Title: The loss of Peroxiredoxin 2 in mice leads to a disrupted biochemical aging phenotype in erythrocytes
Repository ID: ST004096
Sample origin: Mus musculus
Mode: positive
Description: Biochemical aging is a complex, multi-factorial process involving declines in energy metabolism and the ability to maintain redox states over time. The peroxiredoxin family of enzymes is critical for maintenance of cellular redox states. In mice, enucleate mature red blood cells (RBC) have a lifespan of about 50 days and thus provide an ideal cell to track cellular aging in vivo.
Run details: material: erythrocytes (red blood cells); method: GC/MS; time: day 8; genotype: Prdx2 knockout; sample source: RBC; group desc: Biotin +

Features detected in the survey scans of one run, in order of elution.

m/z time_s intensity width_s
363.3 884 1.6e5 1
312.3 884 1.6e5 2
242.2 884 1.6e5 2
364.9 884 1.6e5 2
250.3 884 1.6e5 2
345.3 884 1.6e5 1
287.3 884 1.5e5 1
210.1 884 1.5e5 2
102.2 884 1.5e5 2
240.4 884 1.5e5 1
271.3 884 1.4e5 1
285.3 884 1.4e5 2
244.5 884 1.2e5 2
415.2 884 1.1e5 2
324.0 884 1.1e5 2
60.2 884 1.0e5 2
269.1 884 1.0e5 2
225.2 884 1.0e5 2
226.2 884 1.0e5 2
251.1 884 1.0e5 2
286.4 884 1.0e5 1
88.2 884 9.8e4 2
87.1 884 9.0e4 3
288.4 884 8.6e4 2
349.2 884 8.6e4 2
362.5 884 8.4e4 1
347.7 884 8.3e4 1
223.2 884 8.1e4 1
236.3 884 7.9e4 2
270.3 884 6.7e4 1
338.5 884 6.0e4 2
52.1 884 6.0e4 2
416.3 884 6.0e4 2
387.3 884 6.0e4 2
241.3 884 2.7e5 2
168.2 884 2.7e5 2
365.7 884 2.6e5 2
89.1 884 2.1e5 2
303.3 884 1.6e5 2
52.8 884 1.6e5 3
284.3 884 1.5e5 1
430.1 884 1.3e5 3
348.6 884 8.8e4 2
441.5 884 8.6e4 1
322.7 884 8.2e4 2
425.4 884 7.7e4 2
266.1 884 6.8e4 2
450.9 884 6.0e4 1
442.7 884 7.7e4 2
353.1 885 1.5e5 1
284.9 885 6.9e4 2
130.9 885 1.1e5 4
399.0 886 6.8e4 1
280.3 886 9.5e4 4
253.1 886 9.3e4 2
89.2 887 7.5e4 2
219.2 887 7.3e4 2
181.1 887 9.6e4 1
430.4 887 7.9e4 1
326.1 888 8.8e4 3
190.0 888 8.3e4 1
252.9 888 9.0e4 1
120.3 888 7.7e4 2
328.0 888 7.2e4 3
72.1 888 1.3e5 3
204.3 889 6.8e4 2
76.7 889 5.9e4 2
121.1 889 7.4e4 2
279.4 889 6.7e4 3
97.2 889 6.1e4 3
329.1 889 6.1e4 3
280.1 889 1.1e5 3
72.5 889 2.1e5 2
134.3 889 7.3e4 1
325.0 890 1.5e5 6
161.3 890 7.9e4 1
429.5 890 6.6e4 1
129.3 890 1.2e5 2
103.0 890 6.4e4 3
190.7 891 1.9e5 2
131.2 891 1.3e5 1
248.6 891 7.7e4 1
356.1 891 6.6e4 2
128.9 892 5.9e4 3
205.3 892 1.5e5 4
206.0 892 1.5e5 1
149.2 892 1.0e5 3
280.7 892 2.7e5 2
190.1 892 5.9e4 3
71.2 893 6.0e4 3
165.1 893 8.1e4 1
266.1 893 7.5e4 2
67.1 893 6.7e4 2
356.1 893 6.0e4 3
206.1 893 2.2e5 4
177.3 893 8.5e4 5
268.1 893 6.4e4 1
326.0 894 7.9e4 2
284.2 894 7.0e4 1
211.0 894 6.7e4 1
197.2 894 6.0e4 3
324.9 894 1.2e5 1
72.4 894 1.9e5 4
299.2 894 9.3e4 1
249.1 894 7.8e4 2
195.1 894 6.5e4 3
280.5 895 1.5e5 1
340.3 895 1.0e5 5
96.8 895 6.2e4 2
265.2 895 1.4e5 2
354.9 895 1.2e5 3
114.9 895 6.9e4 2
328.1 896 6.9e4 3
325.7 896 6.4e4 2
253.1 896 8.9e4 2
357.2 896 6.5e4 1
339.9 897 8.3e4 2
413.0 897 6.5e4 1
205.3 897 1.8e5 4
355.1 897 1.7e5 7
251.1 897 6.9e4 8
279.1 898 9.0e4 1
57.2 898 7.0e4 1
190.3 898 1.1e5 2
326.1 898 8.9e4 3
145.6 898 6.8e4 2
400.3 898 6.0e4 1
254.1 898 6.3e4 2
295.2 899 7.9e4 1
239.3 899 6.4e4 2
401.1 899 7.1e4 4
119.3 899 6.5e4 3
146.2 899 1.3e5 3
299.2 899 9.0e4 2
268.1 899 8.4e4 7
204.8 899 8.4e4 2
431.1 899 7.3e4 1
280.3 899 7.0e4 2
343.4 900 9.2e4 1
71.2 900 8.5e4 1
121.1 900 8.1e4 2
57.2 900 6.6e4 3
203.4 900 6.5e4 2
343.1 900 1.6e5 2
129.1 900 1.5e5 2
219.2 900 1.0e5 2
81.1 900 1.0e5 1
121.4 900 7.9e4 2
161.1 900 7.3e4 1
104.9 900 6.6e4 2
117.0 900 1.3e5 2
95.1 900 8.1e4 3
325.7 900 7.4e4 2
145.2 900 6.8e4 3
120.0 900 6.8e4 2
107.1 900 6.2e4 2
119.1 901 1.2e5 3
97.0 901 1.2e5 1
177.0 901 1.1e5 9
340.0 901 6.9e4 4
356.0 901 6.6e4 4
266.3 901 6.2e4 3
249.0 901 1.2e5 1
204.2 901 9.7e4 1
95.9 901 2.3e5 3
325.1 901 1.6e5 3
197.0 901 9.8e4 1
415.2 902 8.6e4 4
163.2 902 6.4e4 3
342.1 902 1.6e5 18
294.9 902 6.2e4 3
428.6 902 8.8e4 2
163.0 902 8.2e4 5
72.3 902 2.0e5 2
280.2 903 1.4e5 2
267.0 903 1.6e5 3
327.0 903 1.5e5 12
131.1 903 1.0e5 1
265.4 903 9.3e4 3
401.0 903 6.8e4 2
324.6 903 6.4e4 1
82.0 903 6.2e4 2
239.2 903 6.1e4 3
190.4 904 1.3e5 1
285.1 904 6.4e4 1
165.0 904 6.1e4 5
429.0 904 1.0e5 1
67.1 904 6.9e4 3
178.8 904 5.9e4 2
340.3 905 8.0e4 3
268.2 905 8.0e4 2
91.1 905 6.7e4 1
328.3 905 6.6e4 1
269.2 905 8.0e4 1
97.0 905 7.5e4 2
430.1 905 8.8e4 4
95.2 906 1.1e5 3
311.1 906 6.1e4 2
189.2 906 7.1e4 2
195.2 906 7.8e4 1
